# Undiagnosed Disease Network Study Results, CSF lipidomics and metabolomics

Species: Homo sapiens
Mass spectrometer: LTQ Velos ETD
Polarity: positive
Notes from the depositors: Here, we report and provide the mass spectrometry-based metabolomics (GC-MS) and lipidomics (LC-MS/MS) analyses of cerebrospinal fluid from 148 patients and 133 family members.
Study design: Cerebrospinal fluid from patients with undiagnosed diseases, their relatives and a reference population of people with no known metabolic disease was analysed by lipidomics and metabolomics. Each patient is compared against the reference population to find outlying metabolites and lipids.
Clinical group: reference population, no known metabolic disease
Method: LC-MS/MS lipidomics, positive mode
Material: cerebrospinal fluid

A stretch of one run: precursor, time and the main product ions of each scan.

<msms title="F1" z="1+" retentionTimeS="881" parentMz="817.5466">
<mz>179.1691 203.1068 219.1397 371.2221 520.3080 576.2260 632.2911 686.8689 687.6586 688.3712 732.1701 742.0127 743.2046 744.4092 757.1345 757.7844 759.5609 781.2629 798.9737 799.7349 800.6436 801.2881</mz>
<int>88 64 999 123 32 66 142 26 66 239 24 49 121 815 38 34 37 27 26 27 64 23</int>
</msms>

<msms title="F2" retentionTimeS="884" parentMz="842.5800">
<mz>463.3259 585.4404 650.9067 726.3757 743.9797 757.0378 757.9936 760.4879 779.2837 780.8143 782.1262 783.2549 784.8727 786.4752 796.5786 798.0494 806.3545 807.1784 811.7488 824.3323 825.3965 826.0217</mz>
<int>200 210 316 171 293 999 382 157 220 180 369 229 458 156 610 254 199 171 156 509 297 152</int>
</msms>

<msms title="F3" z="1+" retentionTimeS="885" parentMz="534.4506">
<mz>123.1134 186.2233 331.1013 335.0850 371.0566 404.3172 445.1839 447.4386 449.0789 449.9077 461.0491 474.2015 475.3327 476.2272 477.2186 478.2030 492.2535 498.3178 499.3757 516.5248 517.3481 525.5620</mz>
<int>127 152 163 116 127 133 117 262 330 198 148 323 363 280 224 175 122 257 407 714 999 219</int>
</msms>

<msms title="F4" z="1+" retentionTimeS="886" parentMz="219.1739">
<mz>83.0982 106.9958 119.0973 121.1582 123.1218 131.0814 135.1661 145.1469 149.0187 157.1218 159.1230 163.1762 173.1440 175.2193 177.1591 178.0633 183.1880 187.1518 201.2068 202.2254 203.2054 204.1153</mz>
<int>95 104 46 46 78 86 71 82 141 82 610 230 247 139 704 50 50 174 999 93 346 84</int>
</msms>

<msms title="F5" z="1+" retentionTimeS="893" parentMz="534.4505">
<mz>162.1093 162.9860 186.1380 216.1359 255.1481 439.2831 447.3503 449.2090 450.3167 460.2485 461.2605 471.4109 474.3226 475.2771 476.2475 477.2419 491.2147 497.8997 498.9994 516.3984 517.3168 525.4417</mz>
<int>236 109 233 120 216 124 213 379 109 168 150 114 249 195 254 247 115 142 599 633 999 287</int>
</msms>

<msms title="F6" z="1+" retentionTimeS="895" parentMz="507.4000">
<mz>129.0137 173.9505 198.9884 214.9864 225.0060 226.9875 240.9359 240.9991 243.0172 253.0395 271.0489 271.0725 343.0169 355.1813 355.7579 372.3484 409.2419 424.8867 424.9906 488.9481 507.3984</mz>
<int>132 939 147 231 295 143 509 219 706 311 388 136 237 170 164 172 154 144 354 999 242</int>
</msms>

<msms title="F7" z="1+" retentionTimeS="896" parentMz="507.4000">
<mz>225.0887 237.1606 243.1549 253.0707 271.0589 279.2438 319.1602 377.1570 393.1813 395.0248 419.4184 422.5002 433.2889 447.1799 448.4728 449.3180 462.5554 471.2449 477.4494 489.3697 490.3979 498.9697</mz>
<int>237 85 125 198 108 85 281 104 98 310 80 182 150 610 877 305 150 168 112 999 294 113</int>
</msms>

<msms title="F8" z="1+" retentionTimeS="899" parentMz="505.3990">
<mz>139.0768 153.1224 167.1233 255.2251 277.1699 291.2167 299.3021 322.9444 333.3025 415.2870 421.0422 423.8499 428.4033 431.4343 437.6547 445.4123 461.3645 470.3841 475.3620 487.2906 488.2870 497.4109</mz>
<int>101 145 178 173 194 278 159 538 207 216 299 484 300 101 168 319 121 603 171 564 810 999</int>
</msms>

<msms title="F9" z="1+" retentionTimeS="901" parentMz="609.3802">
<mz>309.1535 343.3661 353.2092 363.3488 419.3426 469.4844 470.3346 475.2991 491.1967 497.2807 524.2724 531.5859 535.2932 549.3525 551.3107 552.5900 553.4695 565.4061 590.6005 591.4530 592.3927 601.0890</mz>
<int>50 58 58 130 731 112 60 999 65 54 72 67 67 181 154 56 426 87 159 429 291 60</int>
</msms>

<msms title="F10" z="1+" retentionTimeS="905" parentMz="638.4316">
<mz>339.2019 357.1898 384.4290 410.4164 470.3417 503.4652 547.5434 548.6008 551.3627 553.0916 553.9585 569.4126 578.4413 579.2033 580.4091 581.2538 582.3881 594.4060 602.6190 620.4614 621.3751 629.7182</mz>
<int>67 79 171 122 116 87 76 274 80 199 134 66 112 113 150 140 999 97 105 333 233 337</int>
</msms>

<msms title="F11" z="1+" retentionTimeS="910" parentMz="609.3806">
<mz>333.2654 363.1552 365.2218 380.4500 419.3406 421.2928 437.2483 469.4134 475.3483 477.0779 491.3028 495.0858 548.5932 549.2367 551.3015 566.4247 573.3115 589.0901 590.4708 591.4484 592.5171 600.1750</mz>
<int>163 238 207 151 217 157 150 196 336 227 145 282 203 965 474 239 353 163 389 999 536 198</int>
</msms>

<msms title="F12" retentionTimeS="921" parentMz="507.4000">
<mz>129.9952 173.9485 225.0061 238.9852 240.9357 243.0168 253.0363 256.9980 271.0479 286.1783 341.9910 413.3724 447.2721 454.6705 488.9490 507.4033</mz>
<int>154 189 427 269 287 582 274 199 518 176 164 191 171 225 999 870</int>
</msms>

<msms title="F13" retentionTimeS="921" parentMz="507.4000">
<mz>223.0078 225.0893 235.0732 252.9756 271.1106 387.2171 393.1916 395.0797 419.0156 421.9047 422.9590 447.1696 448.3154 449.3221 461.2354 462.4665 464.4298 477.2216 489.2772 490.2939 495.2538 499.3248</mz>
<int>124 256 127 122 182 166 132 157 210 158 156 518 999 343 111 460 200 181 733 328 116 175</int>
</msms>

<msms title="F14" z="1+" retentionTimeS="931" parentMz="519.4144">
<mz>311.2632 355.2978 357.1658 371.2619 403.2436 414.9007 431.1707 434.1108 434.9952 445.2509 457.0119 459.1697 460.1982 461.2190 463.4442 475.5054 476.4066 483.3119 484.2554 490.4914 501.3866 502.3471</mz>
<int>153 70 83 158 105 68 82 90 140 130 67 358 106 353 78 124 80 79 120 89 999 298</int>
</msms>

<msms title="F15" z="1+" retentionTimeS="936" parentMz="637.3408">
<mz>225.0676 229.0989 243.0181 255.0780 281.1302 293.1300 297.1250 311.1406 315.1358 319.0496 337.1928 353.1877 355.2032 367.2031 375.1121 385.2139 417.1601 431.1748 581.2884 605.3153 637.3425</mz>
<int>7 7 8 17 41 9 11 85 8 6 49 17 5 138 53 37 11 342 6 7 999</int>
</msms>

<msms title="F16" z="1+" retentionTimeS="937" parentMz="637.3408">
<mz>225.0656 229.0706 255.0685 281.0991 285.1724 297.0500 311.1599 315.1088 319.0117 337.1640 353.1531 355.1890 367.1994 371.2333 375.0932 385.1858 417.1262 431.1335 581.2284 605.3156 637.3439</mz>
<int>11 11 11 29 11 33 46 14 27 42 74 11 112 13 422 43 38 999 51 17 710</int>
</msms>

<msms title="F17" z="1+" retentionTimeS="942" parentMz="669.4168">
<mz>223.1006 267.3188 367.2789 433.1179 439.1978 469.3447 476.9249 481.0061 494.4485 527.4549 534.4814 539.3519 579.4838 587.0129 594.5861 607.2813 610.8823 611.5002 613.3865 632.8174 634.6526 654.5425</mz>
<int>45 41 75 44 41 51 62 33 45 47 43 40 36 33 44 59 139 999 202 50 61 43</int>
</msms>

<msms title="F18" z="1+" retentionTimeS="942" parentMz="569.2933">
<mz>345.0439 401.1065 457.1693 513.2321</mz>
<int>12 186 999 146</int>
</msms>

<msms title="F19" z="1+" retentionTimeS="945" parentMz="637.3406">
<mz>225.1695 229.0897 281.1304 285.1044 297.1411 311.1649 315.1544 319.0742 337.2464 353.2195 355.1921 367.2197 371.2208 375.1351 385.3271 417.1983 431.1768 432.1325 581.2986 605.3740</mz>
<int>12 13 38 11 39 48 15 30 42 77 14 113 11 427 40 34 999 16 64 14</int>
</msms>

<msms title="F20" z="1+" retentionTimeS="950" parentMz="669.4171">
<mz>96.1185 102.8966 115.0284 129.1639 195.8190 195.8857 241.0197 264.1596 264.7511 308.7039 315.9027 356.0450 462.0714 484.4071 518.1725 555.2969 559.8581 575.4719 617.6299</mz>
<int>476 365 367 486 464 380 425 428 391 441 452 526 400 543 436 999 400 445 458</int>
</msms>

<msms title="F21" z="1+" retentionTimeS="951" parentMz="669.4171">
<mz>323.3805 351.2023 353.3621 367.2822 381.2183 409.3696 447.4265 453.2179 465.2212 477.6857 495.4572 509.3001 555.4058 584.7034 609.4128 611.3872 612.2775 613.3545 625.5177 639.3635 651.3649 652.2225</mz>
<int>180 118 117 117 127 133 121 281 123 127 172 226 261 360 391 999 136 164 122 160 883 240</int>
</msms>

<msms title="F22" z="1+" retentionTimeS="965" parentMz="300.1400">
<mz>147.0834 155.1284 194.1940 211.2086 212.0646 218.0840 224.9423 226.2241 237.1952 240.1999 241.2100 242.2335 244.2733 253.2345 254.2603 258.2741 264.1573 265.2785 268.2984 281.3122 282.0995 283.2182</mz>
<int>31 54 58 43 31 38 84 49 33 55 31 54 60 57 173 48 39 36 47 33 486 999</int>
</msms>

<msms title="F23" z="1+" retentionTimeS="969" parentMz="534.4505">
<mz>186.2045 275.2535 327.1809 347.3450 348.3269 361.1618 445.2828 447.4074 449.1307 461.3213 474.3388 475.2591 476.1569 477.0973 491.1259 498.3789 499.3109 506.2688 516.3744 517.3580 525.2451 526.0823</mz>
<int>196 160 106 305 157 109 116 107 298 550 354 204 358 342 112 184 299 122 999 873 280 257</int>
</msms>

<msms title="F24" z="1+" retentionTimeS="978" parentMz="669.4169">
<mz>323.0237 363.1565 365.0115 371.2939 427.2354 463.3459 526.5665 557.3738 581.4235 589.0967 593.4096 605.9606 609.5626 611.3699 612.2180 613.2213 614.1804 634.2087 639.2784 640.4495 641.7399 651.1763</mz>
<int>29 14 28 18 16 18 16 29 50 25 36 21 25 999 46 29 27 17 17 28 14 67</int>
</msms>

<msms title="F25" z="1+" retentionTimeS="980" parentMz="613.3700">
<mz>443.1800 444.1800 445.1826 499.2391 500.2430 501.2464 556.3070 557.3087 613.3748</mz>
<int>12 75 98 58 471 999 63 278 18</int>
</msms>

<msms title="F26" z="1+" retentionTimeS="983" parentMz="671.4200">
<mz>163.1679 309.1161 311.1686 337.2614 374.9049 411.0466 419.1458 431.1541 487.4070 491.4373 503.4520 535.8259 541.3179 559.3561 597.5040 611.4109 612.3662 613.3779 615.3316 635.2006 653.2428 659.5011</mz>
<int>26 22 28 33 35 25 22 150 43 35 37 43 107 132 29 232 999 288 81 24 193 35</int>
</msms>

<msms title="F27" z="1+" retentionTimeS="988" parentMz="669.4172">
<mz>240.1000 353.3878 381.0846 402.1491 411.3732 453.2149 455.1263 523.3596 531.3012 539.3215 548.1999 567.3902 580.6213 587.5444 592.4086 597.4191 609.4637 611.4881 612.3391 625.4332</mz>
<int>43 18 12 61 14 15 25 27 13 26 40 10 23 69 24 38 74 999 17 49</int>
</msms>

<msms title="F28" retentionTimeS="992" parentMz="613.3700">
<mz>500.3080 501.2861 555.4259 556.4655 557.3547 596.5204</mz>
<int>34 67 16 285 999 26</int>
</msms>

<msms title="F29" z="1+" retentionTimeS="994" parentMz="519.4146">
<mz>237.2831 311.3119 385.1212 387.3118 401.1031 403.2275 434.0001 435.0407 437.1487 443.3199 445.3174 459.1053 461.2395 462.1651 477.3529 483.3235 491.1336 500.4064 501.3524 502.0258 510.8036 513.3372</mz>
<int>118 155 101 158 169 199 242 98 134 99 152 388 418 197 121 241 106 102 999 213 111 143</int>
</msms>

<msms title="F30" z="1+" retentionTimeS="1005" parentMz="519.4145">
<mz>239.2292 266.9135 314.9156 349.3496 387.2296 399.2008 403.2701 434.0204 435.0223 437.2101 445.2016 459.3165 461.2448 476.2238 477.2886 481.9737 483.3605 487.4347 500.8148 501.5270 502.4226 510.5433</mz>
<int>110 125 145 104 185 121 120 189 218 142 104 416 789 175 167 113 253 140 203 999 347 147</int>
</msms>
